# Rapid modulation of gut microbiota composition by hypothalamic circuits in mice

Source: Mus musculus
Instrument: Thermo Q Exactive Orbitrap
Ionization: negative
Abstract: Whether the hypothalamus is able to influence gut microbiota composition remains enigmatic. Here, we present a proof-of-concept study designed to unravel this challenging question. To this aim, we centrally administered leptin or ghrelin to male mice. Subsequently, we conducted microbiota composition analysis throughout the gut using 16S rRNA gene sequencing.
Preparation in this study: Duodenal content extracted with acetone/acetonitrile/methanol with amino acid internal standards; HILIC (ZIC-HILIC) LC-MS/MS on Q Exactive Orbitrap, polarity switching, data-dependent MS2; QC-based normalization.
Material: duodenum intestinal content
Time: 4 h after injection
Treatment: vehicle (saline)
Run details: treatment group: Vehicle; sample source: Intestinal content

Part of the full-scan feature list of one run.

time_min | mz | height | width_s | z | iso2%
28.29 | 154.929 | 4.9e4 | 93 | - | -
28.29 | 94.012 | 4.7e4 | 64 | - | -
28.29 | 177.042 | 3.9e4 | 42 | - | -
28.29 | 282.841 | 3.9e4 | 22 | - | -
28.29 | 265.912 | 3.2e4 | 42 | - | -
28.29 | 173.047 | 2.4e4 | 38 | - | -
28.34 | 73.971 | 3.1e4 | 32 | - | -
28.34 | 266.925 | 3.1e4 | 22 | - | -
28.34 | 162.078 | 2.1e4 | 45 | - | -
28.40 | 68.996 | 8.1e5 | 16 | - | -
28.40 | 249.922 | 8.4e4 | 71 | - | -
28.40 | 132.031 | 6.5e4 | 264 | - | -
28.40 | 205.840 | 6.0e4 | 80 | - | -
28.40 | 229.937 | 5.0e4 | 170 | - | -
28.40 | 325.238 | 4.4e4 | 26 | - | -
28.40 | 349.858 | 3.6e4 | 29 | - | -
28.40 | 117.057 | 2.9e4 | 64 | - | -
28.45 | 121.945 | 9.3e5 | 22 | - | -
28.45 | 216.881 | 1.5e5 | 77 | - | -
28.45 | 182.976 | 7.5e4 | 32 | - | -
28.45 | 127.871 | 2.9e4 | 38 | - | -
28.50 | 172.869 | 1.0e5 | 254 | - | -
28.50 | 147.971 | 3.9e4 | 61 | - | -
28.50 | 222.903 | 3.4e4 | 19 | - | -
28.50 | 160.041 | 2.9e4 | 58 | - | -
28.55 | 219.846 | 1.1e5 | 87 | - | -
28.55 | 159.846 | 8.5e4 | 112 | - | -
28.55 | 390.854 | 6.0e4 | 103 | - | -
28.55 | 183.057 | 5.8e4 | 35 | - | -
28.55 | 101.026 | 5.2e4 | 115 | - | -
28.55 | 204.932 | 3.8e4 | 163 | - | -
28.55 | 229.088 | 3.1e4 | 35 | - | -
28.61 | 163.841 | 1.7e5 | 302 | - | -
28.61 | 235.864 | 7.0e4 | 83 | - | -
28.61 | 110.026 | 3.7e4 | 35 | - | -
28.66 | 68.996 | 8.2e5 | 32 | - | -
28.66 | 91.014 | 8.3e4 | 67 | - | -
28.66 | 107.995 | 7.9e4 | 109 | - | -
28.66 | 112.991 | 7.9e4 | 29 | - | -
28.66 | 255.233 | 3.3e4 | 22 | - | -
28.66 | 243.062 | 2.9e4 | 32 | - | -
28.71 | 256.822 | 9.3e4 | 70 | - | -
28.71 | 209.935 | 4.6e4 | 51 | - | -
28.71 | 192.067 | 3.2e4 | 13 | - | -
28.71 | 156.068 | 2.9e4 | 19 | - | -
28.71 | 174.042 | 2.8e4 | 22 | - | -
28.71 | 62.993 | 2.7e4 | 19 | - | -
28.77 | 80.975 | 1.0e6 | 26 | - | -
28.77 | 90.981 | 2.8e5 | 102 | - | -
28.77 | 177.914 | 4.0e4 | 99 | - | -
28.77 | 172.099 | 3.6e4 | 26 | - | -
28.77 | 115.041 | 3.0e4 | 35 | - | -
28.77 | 192.856 | 2.6e4 | 29 | - | -
28.77 | 143.072 | 2.5e4 | 70 | - | -
28.82 | 182.982 | 3.3e5 | 109 | - | -
28.82 | 183.005 | 1.1e5 | 80 | - | -
28.82 | 182.977 | 1.0e5 | 22 | - | -
28.82 | 146.974 | 8.6e4 | 29 | - | -
28.82 | 61.990 | 8.1e4 | 45 | - | -
28.82 | 187.873 | 5.0e4 | 51 | - | -
28.82 | 207.838 | 4.5e4 | 96 | - | -
28.82 | 155.047 | 4.4e4 | 138 | - | -
28.82 | 187.109 | 4.4e4 | 173 | - | -
28.82 | 92.035 | 4.2e4 | 67 | - | -
28.82 | 194.083 | 4.1e4 | 61 | - | -
28.82 | 138.861 | 3.2e4 | 45 | - | -
28.82 | 163.016 | 2.6e4 | 26 | - | -
28.87 | 137.037 | 9.5e4 | 64 | - | -
28.87 | 104.036 | 3.4e4 | 67 | - | -
28.87 | 450.286 | 2.8e4 | 35 | - | -
28.93 | 90.988 | 3.6e4 | 19 | - | -
28.93 | 171.067 | 2.8e4 | 29 | - | -
28.98 | 144.047 | 3.2e4 | 54 | - | -
28.98 | 113.026 | 3.0e4 | 116 | - | -
28.98 | 140.000 | 2.4e4 | 29 | - | -
29.03 | 126.937 | 1.0e6 | 366 | - | -
29.03 | 80.975 | 1.0e6 | 13 | - | -
29.03 | 182.983 | 3.6e5 | 19 | - | -
29.03 | 137.000 | 4.9e4 | 93 | - | -
29.03 | 129.032 | 3.6e4 | 22 | - | -
29.03 | 244.985 | 3.6e4 | 51 | - | -
29.03 | 295.820 | 3.4e4 | 83 | - | -
29.03 | 401.291 | 3.3e4 | 71 | - | -
29.03 | 169.063 | 2.8e4 | 45 | - | -
29.09 | 210.843 | 3.2e4 | 32 | - | -
29.09 | 283.264 | 1.9e4 | 23 | - | -
29.14 | 132.869 | 6.8e5 | 51 | - | -
29.14 | 135.021 | 4.1e4 | 67 | - | -
29.14 | 90.985 | 3.0e4 | 32 | - | -
29.14 | 143.036 | 2.6e4 | 103 | - | -
29.14 | 191.108 | 2.3e4 | 38 | - | -
29.19 | 68.996 | 9.5e5 | 26 | - | -
29.19 | 128.934 | 7.2e5 | 875 | - | -
29.19 | 229.004 | 1.8e5 | 93 | - | -
29.19 | 101.982 | 3.7e4 | 64 | - | -
29.19 | 112.042 | 3.6e4 | 125 | - | -
29.19 | 110.987 | 2.5e4 | 35 | - | -
29.19 | 145.016 | 2.2e4 | 48 | - | -
29.19 | 68.014 | 2.1e4 | 29 | - | -
29.25 | 173.057 | 4.0e4 | 86 | - | -
29.25 | 82.030 | 2.5e4 | 35 | - | -
29.25 | 311.794 | 2.0e4 | 26 | - | -
29.30 | 91.027 | 2.0e5 | 13 | - | -
29.30 | 91.015 | 7.2e4 | 48 | - | -
29.30 | 183.055 | 5.8e4 | 234 | - | -
29.30 | 201.803 | 4.5e4 | 119 | - | -
29.30 | 222.903 | 3.7e4 | 45 | - | -
29.30 | 94.973 | 3.5e4 | 42 | - | -
29.30 | 91.021 | 3.3e4 | 64 | - | -
29.30 | 201.125 | 2.5e4 | 38 | - | -
29.35 | 141.925 | 1.4e5 | 67 | - | -
29.35 | 229.086 | 4.0e4 | 74 | - | -
29.35 | 134.977 | 2.9e4 | 61 | - | -
29.35 | 327.095 | 2.8e4 | 39 | - | -
29.35 | 162.078 | 2.6e4 | 16 | - | -
29.35 | 117.930 | 2.3e4 | 16 | - | -
29.41 | 197.044 | 2.7e4 | 64 | - | -
29.41 | 142.925 | 2.0e4 | 51 | - | -
29.46 | 132.869 | 6.8e5 | 13 | - | -
29.46 | 91.016 | 4.3e4 | 16 | - | -
29.46 | 127.053 | 3.1e4 | 122 | - | -
29.46 | 87.004 | 2.4e4 | 22 | - | -
29.46 | 184.074 | 2.1e4 | 29 | - | -
29.51 | 182.982 | 3.7e5 | 61 | - | -
29.51 | 222.896 | 3.8e4 | 196 | - | -
29.51 | 255.029 | 2.8e4 | 22 | - | -
29.51 | 280.237 | 2.5e4 | 22 | - | -
29.51 | 279.960 | 2.4e4 | 16 | - | -
29.57 | 181.900 | 3.6e4 | 96 | - | -
29.57 | 61.975 | 2.7e4 | 125 | - | -
29.62 | 84.010 | 9.1e4 | 70 | - | -
29.62 | 140.011 | 5.1e4 | 64 | - | -
29.62 | 453.305 | 4.1e4 | 87 | - | -
29.62 | 177.042 | 3.0e4 | 32 | - | -
29.62 | 117.057 | 2.8e4 | 64 | - | -
29.62 | 253.835 | 2.7e4 | 109 | - | -
29.62 | 172.099 | 2.0e4 | 39 | - | -
29.67 | 132.993 | 7.1e5 | 189 | - | -
29.67 | 90.982 | 9.7e4 | 32 | - | -
29.67 | 156.068 | 2.9e4 | 26 | - | -
29.67 | 135.052 | 2.6e4 | 48 | - | -
29.73 | 61.990 | 6.5e4 | 35 | - | -
29.73 | 135.021 | 4.1e4 | 19 | - | -
29.73 | 112.017 | 3.4e4 | 112 | - | -
29.73 | 215.033 | 2.7e4 | 35 | - | -
29.73 | 332.916 | 2.6e4 | 103 | - | -
29.78 | 183.005 | 1.3e5 | 64 | - | -
29.78 | 183.001 | 1.1e5 | 32 | - | -
29.78 | 140.987 | 1.1e5 | 22 | - | -
29.78 | 213.938 | 3.5e4 | 58 | - | -
29.78 | 122.977 | 2.5e4 | 23 | - | -
29.78 | 126.982 | 2.2e4 | 29 | - | -
29.78 | 184.985 | 2.0e4 | 22 | - | -
29.83 | 68.996 | 1.0e6 | 42 | - | -
29.83 | 228.985 | 2.3e5 | 22 | - | -
29.83 | 138.032 | 9.8e4 | 61 | - | -
29.83 | 137.000 | 4.7e4 | 42 | - | -
29.83 | 228.902 | 4.4e4 | 248 | - | -
29.83 | 120.022 | 2.8e4 | 42 | - | -
29.83 | 182.963 | 2.6e4 | 26 | - | -
29.89 | 156.006 | 8.1e4 | 138 | - | -
29.94 | 210.843 | 3.5e4 | 100 | - | -
30.00 | 94.012 | 2.6e4 | 68 | - | -
30.00 | 68.014 | 2.4e4 | 45 | - | -
30.05 | 140.987 | 1.1e5 | 29 | - | -
30.05 | 304.236 | 2.9e4 | 39 | - | -
30.05 | 113.019 | 2.3e4 | 29 | - | -
30.05 | 61.975 | 2.3e4 | 39 | - | -
30.05 | 164.892 | 2.3e4 | 29 | - | -
30.05 | 180.924 | 2.1e4 | 42 | - | -
30.10 | 132.986 | 2.4e4 | 51 | - | -
30.16 | 83.026 | 4.1e5 | 151 | - | -
30.16 | 91.028 | 1.2e5 | 35 | - | -
30.16 | 120.929 | 2.8e4 | 23 | - | -
30.16 | 219.846 | 2.4e4 | 19 | - | -
30.21 | 229.006 | 2.2e5 | 238 | - | -
30.21 | 164.840 | 4.6e4 | 55 | - | -
30.21 | 134.977 | 3.5e4 | 103 | - | -
30.21 | 232.002 | 3.0e4 | 32 | - | -
30.21 | 101.982 | 2.7e4 | 19 | - | -
30.21 | 742.539 | 2.4e4 | 29 | - | -
30.26 | 173.057 | 2.8e4 | 110 | - | -
30.26 | 115.041 | 2.8e4 | 35 | - | -
30.32 | 66.010 | 4.2e5 | 141 | - | -
30.32 | 182.997 | 2.4e5 | 221 | - | -
30.32 | 135.021 | 4.1e4 | 29 | - | -
30.32 | 146.948 | 3.5e4 | 74 | - | -
30.32 | 98.026 | 3.3e4 | 42 | - | -
30.32 | 110.987 | 2.6e4 | 45 | - | -
30.32 | 311.794 | 2.1e4 | 71 | - | -
30.37 | 128.934 | 8.8e5 | 145 | 1 | -
30.37 | 132.993 | 8.4e5 | 77 | 1 | -
30.37 | 61.986 | 7.6e4 | 71 | - | -
30.37 | 112.983 | 5.6e4 | 61 | - | -
30.37 | 149.989 | 4.7e4 | 103 | - | -
30.37 | 148.045 | 4.5e4 | 19 | - | -
30.37 | 137.000 | 4.4e4 | 26 | - | -
30.37 | 229.087 | 4.2e4 | 97 | - | -
30.37 | 182.974 | 4.1e4 | 23 | - | -
30.37 | 104.036 | 3.0e4 | 39 | - | -
30.37 | 184.985 | 2.5e4 | 35 | - | -
30.37 | 245.895 | 2.0e4 | 29 | - | -
30.42 | 182.922 | 7.1e4 | 19 | - | -
30.42 | 140.011 | 6.8e4 | 55 | - | -
30.42 | 227.093 | 3.8e4 | 71 | - | -
30.42 | 200.032 | 3.4e4 | 68 | - | -
30.42 | 189.042 | 2.3e4 | 48 | - | -
30.48 | 121.945 | 1.0e6 | 42 | - | -
30.48 | 82.972 | 5.3e5 | 55 | - | -
30.48 | 182.983 | 4.7e5 | 52 | - | -
30.48 | 90.981 | 1.6e5 | 48 | - | -
30.48 | 400.279 | 2.8e4 | 23 | - | -
30.48 | 424.177 | 2.3e4 | 52 | - | -
30.48 | 401.291 | 2.1e4 | 26 | - | -
30.53 | 99.927 | 4.2e4 | 32 | - | -
30.53 | 200.932 | 3.0e4 | 110 | - | -
30.53 | 91.017 | 2.3e4 | 23 | - | -
30.53 | 74.940 | 2.0e4 | 129 | - | -
30.59 | 101.982 | 2.9e4 | 29 | - | -
30.59 | 112.005 | 2.4e4 | 29 | - | -
30.59 | 164.000 | 2.2e4 | 26 | - | -
30.64 | 119.950 | 4.4e4 | 26 | - | -
30.64 | 211.036 | 3.4e4 | 100 | - | -
30.64 | 410.162 | 3.1e4 | 48 | - | -
30.64 | 180.924 | 2.8e4 | 29 | - | -
30.64 | 191.108 | 2.3e4 | 119 | - | -
30.64 | 160.016 | 2.3e4 | 23 | - | -
30.69 | 742.541 | 2.4e4 | 16 | - | -
30.75 | 91.028 | 1.2e5 | 23 | - | -
30.75 | 183.058 | 5.3e4 | 29 | - | -
30.75 | 208.986 | 3.6e4 | 110 | - | -
30.75 | 253.835 | 3.1e4 | 78 | - | -
30.75 | 169.015 | 2.9e4 | 52 | - | -
30.75 | 174.979 | 2.2e4 | 23 | - | -
30.80 | 66.010 | 4.6e5 | 23 | - | -
30.80 | 140.011 | 5.6e4 | 29 | - | -
30.80 | 92.011 | 3.8e4 | 23 | - | -
30.80 | 84.021 | 2.6e4 | 113 | - | -
30.85 | 132.869 | 6.7e5 | 26 | - | -
30.85 | 182.998 | 3.5e5 | 212 | - | -
30.85 | 229.006 | 2.4e5 | 58 | - | -
30.85 | 103.041 | 3.1e4 | 94 | - | -
30.85 | 193.979 | 2.2e4 | 45 | - | -
30.91 | 83.026 | 4.2e5 | 19 | - | -
30.91 | 137.000 | 6.0e4 | 36 | - | -
30.91 | 185.023 | 3.6e4 | 61 | - | -
30.91 | 125.026 | 2.4e4 | 26 | - | -
30.91 | 172.099 | 2.1e4 | 36 | - | -
30.91 | 169.088 | 2.1e4 | 58 | - | -
30.96 | 183.005 | 1.4e5 | 68 | - | -
30.96 | 140.987 | 8.2e4 | 45 | - | -
30.96 | 204.974 | 3.5e4 | 110 | - | -
30.96 | 156.068 | 2.7e4 | 129 | - | -
30.96 | 183.011 | 2.4e4 | 42 | - | -
30.96 | 61.975 | 2.3e4 | 39 | - | -
30.96 | 201.078 | 2.2e4 | 36 | - | -
30.96 | 229.938 | 2.1e4 | 32 | - | -
31.02 | 182.922 | 6.8e4 | 20 | - | -
31.02 | 766.542 | 2.7e4 | 48 | - | -
31.02 | 247.989 | 2.4e4 | 49 | - | -
31.07 | 400.279 | 3.3e4 | 74 | - | -
31.07 | 68.014 | 3.1e4 | 32 | - | -
31.07 | 289.068 | 2.5e4 | 52 | - | -
31.07 | 132.989 | 2.4e4 | 58 | - | -
31.07 | 119.987 | 2.4e4 | 81 | - | -
31.07 | 164.073 | 2.1e4 | 20 | - | -
31.13 | 83.026 | 5.0e5 | 39 | - | -
31.13 | 280.854 | 4.3e4 | 84 | - | -
31.13 | 194.990 | 3.4e4 | 193 | - | -
31.13 | 199.038 | 2.6e4 | 39 | - | -
31.13 | 126.982 | 2.5e4 | 32 | - | -
31.18 | 182.998 | 3.2e5 | 26 | - | -
31.18 | 91.027 | 1.7e5 | 29 | - | -
31.18 | 90.985 | 3.0e4 | 45 | - | -
31.18 | 295.228 | 2.5e4 | 71 | - | -
31.18 | 115.041 | 2.3e4 | 23 | - | -
31.23 | 144.047 | 2.1e4 | 42 | - | -
31.29 | 157.052 | 2.7e4 | 68 | - | -
31.34 | 183.058 | 6.0e4 | 39 | - | -
31.40 | 132.869 | 7.9e5 | 32 | - | -
31.40 | 94.973 | 3.2e4 | 74 | - | -
31.40 | 99.927 | 2.7e4 | 48 | - | -
31.40 | 154.052 | 2.1e4 | 19 | - | -
31.45 | 68.996 | 9.9e5 | 26 | - | -
31.45 | 121.945 | 9.4e5 | 61 | - | -
31.45 | 183.005 | 1.3e5 | 52 | - | -
31.45 | 137.000 | 6.2e4 | 42 | - | -
31.45 | 249.922 | 3.2e4 | 87 | - | -
31.45 | 171.833 | 3.1e4 | 100 | - | -
31.45 | 104.036 | 2.4e4 | 32 | - | -
31.45 | 84.029 | 2.3e4 | 49 | - | -
31.45 | 162.078 | 2.2e4 | 29 | - | -
31.45 | 297.113 | 2.1e4 | 19 | - | -
31.50 | 90.981 | 1.6e5 | 61 | - | -
31.50 | 182.924 | 8.1e4 | 23 | - | -
31.50 | 204.042 | 2.6e4 | 29 | - | -
31.50 | 166.055 | 2.6e4 | 97 | - | -
31.50 | 132.948 | 2.3e4 | 48 | - | -
31.50 | 98.025 | 2.1e4 | 36 | - | -
31.56 | 61.975 | 2.5e4 | 68 | - | -
31.61 | 124.985 | 5.6e5 | 199 | - | -
31.61 | 182.982 | 4.0e5 | 68 | - | -
31.61 | 172.099 | 3.0e4 | 23 | - | -
31.61 | 90.010 | 2.1e4 | 48 | - | -
31.72 | 142.983 | 2.0e4 | 13 | - | -
31.77 | 229.010 | 9.0e4 | 302 | - | -
31.77 | 164.892 | 2.3e4 | 29 | - | -
31.77 | 176.844 | 2.1e4 | 19 | - | -
31.83 | 118.024 | 4.6e4 | 184 | - | -
31.83 | 291.899 | 3.1e4 | 65 | - | -
31.83 | 167.047 | 3.1e4 | 71 | - | -
31.83 | 164.945 | 2.0e4 | 94 | - | -
31.88 | 182.996 | 2.2e5 | 29 | - | -
31.88 | 191.108 | 3.3e4 | 23 | - | -
31.88 | 201.998 | 2.7e4 | 52 | - | -
31.88 | 188.057 | 2.6e4 | 55 | - | -
31.88 | 112.955 | 2.0e4 | 32 | - | -
31.93 | 61.991 | 4.6e4 | 19 | - | -
31.93 | 120.929 | 2.4e4 | 71 | - | -
31.99 | 68.996 | 1.0e6 | 48 | - | -
31.99 | 66.010 | 3.8e5 | 13 | - | -
31.99 | 91.028 | 1.5e5 | 71 | - | -
31.99 | 135.021 | 4.9e4 | 55 | - | -
31.99 | 149.989 | 4.2e4 | 48 | - | -
31.99 | 186.043 | 3.6e4 | 84 | - | -
31.99 | 156.032 | 2.3e4 | 39 | - | -
31.99 | 280.854 | 2.3e4 | 74 | - | -
32.04 | 146.962 | 4.4e4 | 48 | - | -
32.04 | 143.866 | 2.7e4 | 90 | - | -
32.09 | 103.041 | 2.8e4 | 58 | - | -
32.09 | 183.009 | 2.6e4 | 23 | - | -
32.15 | 132.869 | 9.7e5 | 48 | - | -
32.15 | 110.987 | 3.3e4 | 19 | - | -
32.15 | 362.973 | 2.3e4 | 26 | - | -
32.15 | 125.026 | 2.2e4 | 23 | - | -
32.20 | 183.005 | 1.5e5 | 32 | - | -
32.20 | 150.002 | 4.2e4 | 45 | - | -
32.20 | 144.031 | 2.7e4 | 61 | - | -
32.31 | 164.073 | 2.6e4 | 29 | - | -
32.36 | 353.200 | 3.4e4 | 177 | - | -
32.36 | 182.021 | 2.1e4 | 19 | - | -
32.36 | 145.925 | 2.0e4 | 16 | - | -
32.42 | 193.088 | 2.9e4 | 23 | - | -
32.42 | 295.228 | 2.8e4 | 26 | - | -
32.47 | 228.985 | 2.4e5 | 97 | - | -
32.47 | 149.989 | 4.4e4 | 26 | - | -
32.47 | 135.021 | 4.3e4 | 42 | - | -
32.47 | 229.938 | 2.6e4 | 26 | - | -
32.47 | 199.038 | 2.6e4 | 35 | - | -
32.47 | 216.877 | 2.0e4 | 32 | - | -
32.52 | 92.011 | 3.7e4 | 29 | - | -
32.58 | 161.915 | 1.9e4 | 26 | - | -
32.63 | 263.891 | 3.5e4 | 74 | - | -
32.63 | 187.062 | 3.2e4 | 71 | - | -
32.63 | 182.959 | 2.0e4 | 32 | - | -
